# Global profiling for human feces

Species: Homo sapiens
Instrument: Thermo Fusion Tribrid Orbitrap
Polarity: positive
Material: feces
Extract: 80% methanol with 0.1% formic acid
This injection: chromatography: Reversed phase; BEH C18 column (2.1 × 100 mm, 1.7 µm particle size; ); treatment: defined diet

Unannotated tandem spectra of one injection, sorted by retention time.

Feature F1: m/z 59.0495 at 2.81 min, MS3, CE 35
mz: [50.6829, 51.5244, 53.4108]
height: [896, 999, 858]

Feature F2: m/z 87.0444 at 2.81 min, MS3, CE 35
mz: [54.2811, 54.2973, 55.3597, 57.6529, 61.7727, 63.2810, 65.8677, 66.0705, 67.0391, 67.3320, 71.6631, 71.9729, 75.0943, 75.2114, 75.6310, 76.9839, 78.0982, 81.4471, 81.8633, 85.1594]
height: [778, 746, 999, 997, 889, 830, 745, 779, 769, 801, 759, 727, 864, 882, 744, 942, 842, 822, 730, 728]

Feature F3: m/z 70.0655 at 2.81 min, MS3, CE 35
mz: [51.7876, 52.2059, 52.2582, 53.4129, 56.9555, 57.4640, 60.1820, 60.4144, 60.6694, 63.1606, 67.9404]
height: [664, 723, 615, 999, 647, 614, 747, 596, 671, 605, 596]

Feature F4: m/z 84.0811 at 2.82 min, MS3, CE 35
mz: [55.0547, 56.0496, 67.0545, 73.6752, 82.0653, 84.0810]
height: [52, 358, 28, 16, 70, 999]

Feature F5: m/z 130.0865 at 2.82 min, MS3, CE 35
mz: [53.3975, 58.8736, 84.0801]
height: [999, 902, 920]

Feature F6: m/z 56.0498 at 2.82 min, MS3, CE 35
mz: [50.9098, 52.4797, 53.2153, 53.6167]
height: [870, 999, 826, 832]

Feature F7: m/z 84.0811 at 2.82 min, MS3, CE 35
mz: [56.6772, 75.5688]
height: [951, 999]

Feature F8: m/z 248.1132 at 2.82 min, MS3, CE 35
mz: [148.1816, 178.2765, 197.1803, 223.2899]
height: [636, 999, 280, 336]

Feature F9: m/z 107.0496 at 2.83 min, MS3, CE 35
mz: [52.6859, 79.0545, 81.1761, 83.6033, 92.0496, 95.0501, 104.3065]
height: [685, 654, 611, 665, 830, 999, 666]

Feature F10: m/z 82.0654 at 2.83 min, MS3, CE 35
mz: [55.0547, 66.8594, 78.0193, 82.0657]
height: [999, 539, 509, 989]

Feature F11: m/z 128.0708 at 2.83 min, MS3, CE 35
mz: [51.3014, 51.4869, 55.0545, 58.6977, 61.0984, 63.3494, 63.4880, 69.2168, 71.9109, 74.7745, 79.7486, 82.3230, 87.2933, 88.6943, 89.0232, 94.0026, 100.1134, 107.2615, 108.0456, 108.9030, 112.6894, 117.8870, 118.3757, 121.4479]
height: [754, 847, 748, 743, 866, 745, 873, 799, 732, 810, 743, 757, 790, 753, 999, 700, 763, 855, 872, 870, 743, 811, 855, 874]

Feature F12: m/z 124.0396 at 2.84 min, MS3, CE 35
mz: [53.0390, 78.0342, 80.0495, 96.0442, 124.0396]
height: [43, 264, 490, 87, 999]

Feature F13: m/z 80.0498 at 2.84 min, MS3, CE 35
mz: [53.0387, 80.0497]
height: [131, 999]

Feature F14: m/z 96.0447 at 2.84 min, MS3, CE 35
mz: [68.0499, 78.0344, 86.8620, 96.0446]
height: [95, 167, 29, 999]

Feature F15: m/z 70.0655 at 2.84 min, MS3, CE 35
mz: [56.0987, 70.0654]
height: [98, 999]

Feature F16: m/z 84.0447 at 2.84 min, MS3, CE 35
mz: [56.0497, 59.9683, 65.8289, 84.0450]
height: [999, 170, 144, 509]

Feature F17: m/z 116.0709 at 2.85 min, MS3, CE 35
mz: [70.0653, 90.4659, 113.3124]
height: [999, 78, 80]

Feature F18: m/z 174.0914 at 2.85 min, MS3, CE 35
mz: [54.6027, 55.1854, 78.7760, 148.1717, 174.0926]
height: [171, 138, 130, 295, 999]

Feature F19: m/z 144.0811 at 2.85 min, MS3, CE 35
mz: [53.2345, 58.4962, 144.0807]
height: [171, 203, 999]

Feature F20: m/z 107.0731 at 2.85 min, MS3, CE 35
mz: [50.0695, 50.0751, 50.1777, 51.2206, 51.3913, 51.4212, 52.2631, 59.9431, 60.0023, 63.3432, 64.1161, 66.7287, 68.0173, 68.1363, 70.0761, 70.5647, 71.5269, 78.7081, 79.6938, 95.0235, 97.8094, 99.4089, 100.1766, 105.1245]
height: [709, 999, 856, 746, 728, 755, 803, 813, 773, 750, 786, 723, 783, 939, 803, 788, 852, 752, 739, 634, 936, 781, 771, 863]

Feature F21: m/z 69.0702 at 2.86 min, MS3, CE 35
mz: [52.7226, 52.9833, 53.6870, 54.4604, 54.9187, 55.2981, 57.4881, 58.3754, 60.6091, 60.8298, 62.8216, 64.7837, 64.8749, 66.6238, 66.9185]
height: [770, 862, 806, 747, 884, 821, 871, 825, 939, 748, 788, 999, 789, 731, 985]

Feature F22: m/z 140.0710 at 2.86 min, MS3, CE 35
mz: [60.7342, 66.4454, 84.2273]
height: [999, 839, 900]

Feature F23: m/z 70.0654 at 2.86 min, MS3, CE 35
mz: [51.2575, 52.1367, 56.7700, 56.9477, 58.7230, 63.1404, 63.7724, 64.4851]
height: [878, 794, 910, 927, 902, 817, 999, 774]

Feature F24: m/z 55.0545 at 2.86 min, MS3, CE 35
mz: [50.9099, 51.4739, 51.7066]
height: [895, 999, 908]

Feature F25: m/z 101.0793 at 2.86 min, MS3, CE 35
mz: [101.0799]
height: [999]

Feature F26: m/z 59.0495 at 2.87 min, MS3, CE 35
mz: [50.8160, 50.9891, 51.5934, 51.8788, 52.7249, 53.1860, 53.3932, 56.6948, 57.3621]
height: [836, 862, 999, 851, 878, 793, 764, 899, 792]

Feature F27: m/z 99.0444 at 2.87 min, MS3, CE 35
mz: [56.5274]
height: [999]

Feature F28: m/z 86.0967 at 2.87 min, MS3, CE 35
mz: [86.0962]
height: [999]

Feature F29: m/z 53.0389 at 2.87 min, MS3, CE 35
mz: [50.0530]
height: [999]

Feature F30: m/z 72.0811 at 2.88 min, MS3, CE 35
mz: [55.0546, 56.0497, 57.0577, 70.0655, 72.0810]
height: [69, 133, 160, 194, 999]

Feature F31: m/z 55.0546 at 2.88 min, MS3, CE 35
mz: [52.8584]
height: [999]

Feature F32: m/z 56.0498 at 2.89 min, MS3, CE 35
mz: [53.7043, 56.0500]
height: [278, 999]

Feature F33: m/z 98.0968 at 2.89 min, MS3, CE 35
mz: [50.3612, 51.1894, 55.0542, 56.0498, 61.8021, 70.0652, 72.6592, 98.0967]
height: [68, 64, 101, 173, 72, 520, 70, 999]

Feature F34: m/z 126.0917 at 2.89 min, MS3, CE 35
mz: [80.6580, 98.0971, 126.0915]
height: [81, 228, 999]

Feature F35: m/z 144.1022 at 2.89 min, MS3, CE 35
mz: [83.4009]
height: [999]

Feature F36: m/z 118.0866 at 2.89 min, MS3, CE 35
mz: [55.0547, 56.0498, 60.9577, 72.1958, 76.3328, 81.6416]
height: [999, 491, 329, 330, 305, 329]

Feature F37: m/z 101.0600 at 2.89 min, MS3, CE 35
mz: [55.0545, 55.3414, 58.5820, 59.0496]
height: [999, 154, 159, 273]

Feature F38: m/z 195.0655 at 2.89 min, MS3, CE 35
mz: [91.0543, 93.0707, 120.0577, 121.0650, 178.2887]
height: [302, 261, 999, 779, 354]

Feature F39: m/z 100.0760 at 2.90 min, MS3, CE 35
mz: [51.4024, 55.0544, 56.0497, 72.0811, 82.0651, 100.0760]
height: [38, 89, 472, 67, 80, 999]

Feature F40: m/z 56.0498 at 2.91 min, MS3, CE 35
mz: [50.6400, 52.3882, 53.2235, 56.0498]
height: [90, 83, 80, 999]
